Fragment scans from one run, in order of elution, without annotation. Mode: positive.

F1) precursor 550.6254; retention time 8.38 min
<mz_values>123.0139 162.0270 221.0945 234.0654 298.3304 351.1747 377.2612 547.3576 547.4783 550.6273</mz_values>
<intensity_values>2.1 1.4 1.5 1.5 3.4 1.5 1.8 1.8 1.6 100.0</intensity_values>

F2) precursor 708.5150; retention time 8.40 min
<mz_values>439.1977 495.2634 496.2664 551.3279 552.3317 607.3906 608.3946 663.4557 664.4570 705.6057</mz_values>
<intensity_values>11.5 72.8 28.2 100.0 33.0 92.0 43.7 77.1 38.4 20.4</intensity_values>

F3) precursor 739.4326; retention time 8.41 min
<mz_values>74.0627 142.9230 459.1840 460.1860 461.1981 462.2042 597.4793 663.4649 737.4816 739.4297</mz_values>
<intensity_values>2.7 5.8 20.5 4.8 30.7 4.3 2.9 2.5 2.9 100.0</intensity_values>

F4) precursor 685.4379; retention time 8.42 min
<mz_values>684.6276 685.3323 685.4374</mz_values>
<intensity_values>0.5 0.6 100.0</intensity_values>

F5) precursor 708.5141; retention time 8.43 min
<mz_values>439.1989 495.2619 496.2660 551.3264 552.3295 607.3901 608.3937 663.4544 664.4584 665.4613</mz_values>
<intensity_values>14.2 76.7 25.7 100.0 40.3 97.9 44.1 75.8 41.7 9.0</intensity_values>

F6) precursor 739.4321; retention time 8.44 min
<mz_values>74.0636 459.1829 460.1860 461.1975 462.2005 551.3242 607.3891 663.4547 685.4349 739.4318</mz_values>
<intensity_values>12.6 21.5 6.4 25.5 4.6 4.5 8.9 4.2 7.7 100.0</intensity_values>

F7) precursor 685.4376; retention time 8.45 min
<mz_values>685.3234 685.4374</mz_values>
<intensity_values>0.6 100.0</intensity_values>

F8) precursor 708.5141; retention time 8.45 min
<mz_values>439.1989 495.2622 496.2664 551.3264 552.3297 607.3896 608.3931 609.3983 663.4551 664.4564</mz_values>
<intensity_values>13.6 80.2 26.5 100.0 35.4 94.5 42.5 8.1 73.0 37.1</intensity_values>

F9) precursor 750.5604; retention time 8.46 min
<mz_values>88.0809 495.2617 496.2637 551.3257 552.3281 607.3900 608.3959 663.4535 664.4609 665.4581</mz_values>
<intensity_values>50.8 56.8 20.8 100.0 35.6 90.3 36.9 96.4 48.2 19.0</intensity_values>

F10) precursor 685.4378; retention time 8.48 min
<mz_values>685.4376</mz_values>
<intensity_values>100.0</intensity_values>

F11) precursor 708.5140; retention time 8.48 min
<mz_values>439.1977 495.2627 496.2652 551.3267 552.3302 607.3909 608.3940 663.4541 664.4583 665.4614</mz_values>
<intensity_values>13.6 83.3 29.4 90.8 40.6 100.0 46.2 76.8 41.4 9.2</intensity_values>

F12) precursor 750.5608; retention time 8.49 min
<mz_values>88.0809 495.2649 496.2654 551.3281 552.3283 597.4848 607.3912 608.3931 663.4547 664.4609</mz_values>
<intensity_values>49.2 74.5 23.4 89.7 33.9 18.1 100.0 45.1 92.4 42.0</intensity_values>

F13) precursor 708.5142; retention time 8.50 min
<mz_values>439.1979 495.2620 496.2661 551.3267 552.3298 607.3907 608.3941 663.4544 664.4576 665.4619</mz_values>
<intensity_values>14.0 84.6 26.3 100.0 39.1 92.6 42.7 76.8 39.1 9.7</intensity_values>

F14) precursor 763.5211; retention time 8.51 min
<mz_values>97.0449 101.0412 102.0432 102.0976 104.0416 104.0784 106.0395 551.3259 607.3925 663.4551</mz_values>
<intensity_values>4.5 100.0 7.8 11.1 2.5 12.4 3.1 3.2 4.4 4.1</intensity_values>

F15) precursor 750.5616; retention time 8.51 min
<mz_values>86.0653 88.0803 495.2632 496.2653 551.3276 552.3289 607.3913 608.3945 663.4551 664.4576</mz_values>
<intensity_values>23.4 63.7 66.2 20.6 95.3 29.9 100.0 44.0 94.9 45.6</intensity_values>

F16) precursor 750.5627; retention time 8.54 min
<mz_values>88.0809 495.2623 496.2620 551.3262 552.3326 607.3909 608.3940 663.4557 664.4569 685.4352</mz_values>
<intensity_values>55.1 64.3 14.8 100.0 29.9 99.5 42.0 83.1 39.8 14.8</intensity_values>

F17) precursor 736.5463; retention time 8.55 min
<mz_values>72.0473 74.0626 142.9212 459.1834 460.1909 461.1995 462.2012 495.2611 551.3264 607.3872</mz_values>
<intensity_values>21.3 63.3 22.8 100.0 22.2 86.8 24.7 36.5 30.3 31.1</intensity_values>

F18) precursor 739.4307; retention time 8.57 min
<mz_values>74.0626 124.9146 142.9227 459.1822 460.1864 461.1998 462.2053 551.3170 737.4495 739.4313</mz_values>
<intensity_values>5.3 3.4 5.4 20.7 5.3 19.4 4.1 3.4 3.1 100.0</intensity_values>

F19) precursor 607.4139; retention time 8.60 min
<mz_values>176.0456 282.2628 299.2998 342.2023 365.1577 605.2784 605.3386 605.4312 605.5261 607.4108</mz_values>
<intensity_values>8.2 5.8 4.1 4.4 4.3 5.9 4.4 5.0 4.7 100.0</intensity_values>

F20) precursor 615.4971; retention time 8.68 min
<mz_values>163.0111 195.0799 282.2787 295.1432 341.1913 539.2884 559.5172 613.3166 613.5535 615.4946</mz_values>
<intensity_values>3.5 4.6 5.6 4.1 6.5 3.6 12.1 3.5 13.0 100.0</intensity_values>

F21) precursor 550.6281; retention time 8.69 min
<mz_values>97.0704 176.0472 184.9586 235.1099 267.1046 389.3266 547.3184 547.3774 548.4733 550.6254</mz_values>
<intensity_values>1.1 1.8 1.1 1.5 1.4 1.1 1.2 1.1 1.1 100.0</intensity_values>

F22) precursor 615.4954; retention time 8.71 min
<mz_values>115.0485 167.0503 184.9695 211.0843 282.2646 559.5142 613.3058 613.5109 613.5576 615.4965</mz_values>
<intensity_values>3.5 3.3 3.4 5.7 6.3 21.1 3.8 8.9 9.3 100.0</intensity_values>

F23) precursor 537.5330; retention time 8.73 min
<mz_values>281.2808 282.2661 283.2689 299.2933 300.2949 537.5318</mz_values>
<intensity_values>19.8 100.0 22.5 24.8 6.4 3.1</intensity_values>

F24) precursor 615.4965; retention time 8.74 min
<mz_values>197.0647 223.0769 281.2829 282.2669 299.2922 559.5189 560.5183 613.3083 613.5485 615.4960</mz_values>
<intensity_values>5.1 5.4 7.1 15.7 12.2 34.5 10.2 7.3 13.8 100.0</intensity_values>

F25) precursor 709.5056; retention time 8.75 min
<mz_values>495.2618 551.3245 552.3298 607.3910 608.3915 641.5108 642.5143 643.5132 663.4531 664.4579</mz_values>
<intensity_values>22.2 36.5 8.1 27.6 11.5 100.0 48.9 9.2 24.2 8.8</intensity_values>

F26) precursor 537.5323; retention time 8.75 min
<mz_values>193.0617 281.2815 282.2655 283.2673 284.2737 299.2926 300.2961 537.5334</mz_values>
<intensity_values>2.6 15.2 100.0 21.2 2.0 22.2 4.2 4.0</intensity_values>

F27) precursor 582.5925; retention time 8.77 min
<mz_values>193.0632 223.0807 281.2814 282.2660 283.2680 299.2924 300.2932 537.5305 538.5350 539.5444</mz_values>
<intensity_values>4.2 4.0 22.6 100.0 20.6 70.9 12.0 21.5 12.6 5.1</intensity_values>

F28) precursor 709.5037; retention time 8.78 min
<mz_values>495.2620 551.3254 552.3292 607.3899 608.3936 641.5105 642.5145 663.4550 664.4562 706.4886</mz_values>
<intensity_values>19.3 23.9 10.4 24.7 8.7 100.0 43.0 20.1 8.0 6.8</intensity_values>

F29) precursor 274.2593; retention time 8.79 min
<mz_values>88.0447 100.0437 102.0630 105.0407 106.0577 218.0889 233.1175 254.2350 256.2473 274.2602</mz_values>
<intensity_values>12.3 4.0 4.5 6.6 14.8 5.9 5.9 5.2 16.1 100.0</intensity_values>

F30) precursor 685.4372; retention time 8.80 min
<mz_values>615.4960 616.5005 617.5053 682.5309 682.5836 683.3475 683.4454 683.5614 683.6238 685.4379</mz_values>
<intensity_values>40.7 15.0 3.4 2.0 1.5 2.1 2.4 7.3 2.9 100.0</intensity_values>

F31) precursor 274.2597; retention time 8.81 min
<mz_values>70.0312 105.0404 106.0578 191.0647 203.0676 230.1283 254.2342 256.2487 257.2520 274.2599</mz_values>
<intensity_values>3.5 4.5 10.6 4.2 3.4 4.8 3.6 12.0 3.7 100.0</intensity_values>

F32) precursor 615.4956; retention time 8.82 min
<mz_values>95.0561 149.1076 176.0421 282.2692 337.1974 559.5206 613.3185 613.3506 613.5242 615.4965</mz_values>
<intensity_values>4.5 5.2 11.5 8.1 4.5 6.3 4.9 5.9 9.2 100.0</intensity_values>

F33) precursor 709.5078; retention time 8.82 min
<mz_values>495.2663 551.3283 552.3329 607.3894 641.5113 642.5164 663.4575 664.4636 706.4827 707.1497</mz_values>
<intensity_values>48.2 56.7 24.8 68.7 100.0 51.9 46.8 37.8 27.0 23.5</intensity_values>

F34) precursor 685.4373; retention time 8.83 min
<mz_values>237.0935 323.1369 403.3100 615.4935 616.4981 617.5001 682.5526 683.5641 683.6445 685.4364</mz_values>
<intensity_values>2.7 1.7 1.4 30.6 13.8 5.4 2.1 4.8 2.9 100.0</intensity_values>

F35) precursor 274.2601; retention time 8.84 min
<mz_values>88.0435 102.0608 106.0588 148.0632 191.0639 205.0497 254.2292 256.2481 257.2552 274.2597</mz_values>
<intensity_values>9.3 5.1 7.5 5.0 8.6 4.4 8.3 19.3 4.3 100.0</intensity_values>

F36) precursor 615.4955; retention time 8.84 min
<mz_values>133.9946 176.0425 184.9609 206.0284 209.0978 231.0896 324.0251 613.3309 613.5610 615.4958</mz_values>
<intensity_values>7.0 5.8 7.8 5.3 5.8 5.5 5.3 6.5 5.3 100.0</intensity_values>

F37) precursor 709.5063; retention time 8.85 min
<mz_values>495.2635 496.2667 551.3254 552.3284 607.3897 608.3943 641.5111 642.5171 663.4528 706.4891</mz_values>
<intensity_values>33.9 20.5 50.2 22.2 60.3 22.9 100.0 53.1 30.7 19.2</intensity_values>

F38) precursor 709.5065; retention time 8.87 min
<mz_values>495.2628 551.3249 552.3351 607.3912 608.3964 641.5104 642.5154 663.4555 664.4545 706.4901</mz_values>
<intensity_values>34.3 34.7 11.8 30.0 11.0 100.0 45.4 22.1 10.5 12.7</intensity_values>

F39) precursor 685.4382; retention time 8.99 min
<mz_values>133.9950 176.0442 193.0655 309.1355 435.1688 437.1833 547.4817 683.5494 683.6313 685.4337</mz_values>
<intensity_values>2.8 3.8 2.6 2.2 2.4 2.3 3.5 4.2 4.5 100.0</intensity_values>

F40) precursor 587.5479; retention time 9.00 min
<mz_values>123.0166 133.9932 158.9424 175.0113 176.0439 182.9447 585.2546 585.4036 585.5626 587.5474</mz_values>
<intensity_values>3.3 4.3 1.8 2.7 4.3 2.2 2.3 3.7 2.1 100.0</intensity_values>

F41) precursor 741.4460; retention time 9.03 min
<mz_values>124.9096 142.9232 459.1822 461.1982 462.2031 463.2026 600.5060 738.4582 739.4293 741.4456</mz_values>
<intensity_values>7.9 8.2 9.2 49.8 10.0 2.7 2.0 2.6 30.9 100.0</intensity_values>

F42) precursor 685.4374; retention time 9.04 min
<mz_values>123.0133 176.0423 253.1273 547.4706 548.4758 585.4823 683.4557 683.5908 683.6323 685.4375</mz_values>
<intensity_values>4.6 6.7 3.8 8.2 3.9 4.9 4.0 6.1 4.9 100.0</intensity_values>

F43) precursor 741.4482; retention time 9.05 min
<mz_values>124.9093 142.9234 459.1855 461.1984 462.2021 463.2056 639.4919 739.3733 739.4324 741.4469</mz_values>
<intensity_values>8.4 8.5 4.6 40.8 11.4 2.1 1.8 2.4 22.9 100.0</intensity_values>

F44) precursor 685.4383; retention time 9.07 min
<mz_values>163.0098 176.0442 547.4678 548.4745 573.4834 683.2914 683.4058 683.5555 683.6389 685.4380</mz_values>
<intensity_values>4.0 6.1 19.5 4.2 15.0 3.7 4.6 3.8 7.9 100.0</intensity_values>

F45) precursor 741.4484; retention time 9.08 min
<mz_values>124.9105 142.9223 459.1856 461.2000 462.2038 463.2069 599.5033 639.4942 739.4305 741.4475</mz_values>
<intensity_values>6.9 4.9 2.7 39.8 9.5 1.2 1.9 1.4 10.2 100.0</intensity_values>

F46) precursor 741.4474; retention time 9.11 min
<mz_values>124.9108 142.9236 461.1987 462.2040 463.2051 599.5028 639.4954 739.4283 741.4470</mz_values>
<intensity_values>4.0 4.3 38.2 8.7 1.7 1.3 1.3 5.0 100.0</intensity_values>

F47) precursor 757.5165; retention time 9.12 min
<mz_values>95.0555 109.0728 121.0752 154.9863 245.2093 263.2223 337.2620 599.5028 600.5067 601.5094</mz_values>
<intensity_values>5.0 4.3 4.3 7.6 4.8 11.1 9.8 100.0 43.8 11.1</intensity_values>

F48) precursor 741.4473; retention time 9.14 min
<mz_values>124.9107 142.9227 461.1987 462.2035 463.2083 599.5036 739.4321 741.4466</mz_values>
<intensity_values>5.7 6.1 37.6 8.3 1.9 0.9 3.3 100.0</intensity_values>

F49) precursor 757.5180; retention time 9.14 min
<mz_values>81.0361 95.0540 149.1073 154.9853 245.2097 263.2225 337.2621 599.5024 600.5071 601.5094</mz_values>
<intensity_values>4.2 4.6 3.9 3.5 5.8 14.1 9.4 100.0 45.3 10.0</intensity_values>

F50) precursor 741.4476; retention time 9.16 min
<mz_values>124.9102 142.9231 461.1987 462.2021 463.2054 597.4875 599.5018 600.5029 739.4293 741.4470</mz_values>
<intensity_values>4.0 4.9 38.9 9.6 1.8 1.1 1.0 0.9 3.3 100.0</intensity_values>

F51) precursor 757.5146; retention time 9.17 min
<mz_values>135.0903 154.9865 245.2114 263.2213 264.2255 337.2631 575.5045 599.5021 600.5059 601.5087</mz_values>
<intensity_values>3.8 3.7 5.8 13.7 4.1 8.8 4.1 100.0 47.6 11.5</intensity_values>

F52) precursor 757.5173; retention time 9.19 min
<mz_values>95.0546 123.0894 137.1070 245.2089 263.2231 337.2624 575.5009 599.5029 600.5067 601.5099</mz_values>
<intensity_values>4.5 5.4 4.4 4.8 15.8 10.5 14.5 100.0 47.5 9.0</intensity_values>

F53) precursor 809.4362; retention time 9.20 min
<mz_values>207.9794 461.1971 462.2002 483.1836 501.1893 599.5022 761.4150 763.4281 764.4324 765.4409</mz_values>
<intensity_values>5.6 19.5 4.3 6.7 2.6 3.2 3.9 100.0 44.9 11.6</intensity_values>

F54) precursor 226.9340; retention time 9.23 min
<mz_values>90.9461 97.0715 124.0587 128.1175 148.0624 184.1848 185.0640 185.1890 188.0795 189.0908</mz_values>
<intensity_values>30.1 12.6 6.1 8.4 19.4 100.0 6.8 18.4 6.4 6.7</intensity_values>

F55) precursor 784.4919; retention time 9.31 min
<mz_values>184.0524 207.9779 325.1991 439.2141 504.2428 575.4987 597.4858 598.4939 599.5031 784.4921</mz_values>
<intensity_values>39.9 21.8 7.4 10.2 10.9 6.5 17.5 10.2 10.3 100.0</intensity_values>

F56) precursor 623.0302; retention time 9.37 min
<mz_values>393.9611 413.9675 415.9644 455.9828 475.9880 477.9854 540.0044 541.0053 558.0174 623.0312</mz_values>
<intensity_values>14.3 13.2 8.1 13.0 14.5 24.9 81.5 9.9 25.9 100.0</intensity_values>

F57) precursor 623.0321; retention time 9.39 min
<mz_values>393.9635 413.9721 415.9675 455.9851 475.9890 477.9853 540.0038 541.0073 558.0140 623.0318</mz_values>
<intensity_values>20.9 11.7 9.9 11.0 15.1 23.8 85.7 9.9 25.7 100.0</intensity_values>

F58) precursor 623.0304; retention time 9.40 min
<mz_values>331.9437 393.9628 413.9699 415.9657 455.9820 475.9895 477.9844 540.0029 558.0145 623.0333</mz_values>
<intensity_values>12.8 14.2 12.1 13.6 19.0 18.4 34.4 90.7 27.1 100.0</intensity_values>

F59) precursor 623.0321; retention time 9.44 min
<mz_values>331.9441 393.9619 413.9693 415.9659 455.9828 475.9894 477.9858 540.0032 558.0159 623.0311</mz_values>
<intensity_values>10.0 16.1 9.5 10.1 14.2 18.8 28.4 76.2 23.7 100.0</intensity_values>

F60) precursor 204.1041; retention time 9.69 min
<mz_values>84.9278 113.9358 114.9320 116.9466 132.9440 133.9270 142.9395 150.9570 158.0941 160.9452</mz_values>
<intensity_values>49.6 11.5 22.4 92.4 100.0 11.3 35.4 30.0 59.9 11.9</intensity_values>

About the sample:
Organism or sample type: Stereopsis humphreyi
MS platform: impact HD
Setting: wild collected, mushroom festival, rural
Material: mushroom fruiting body tissue
Extract: methanol
Study: Mount Pisgah Mushrooms 2019 Samples
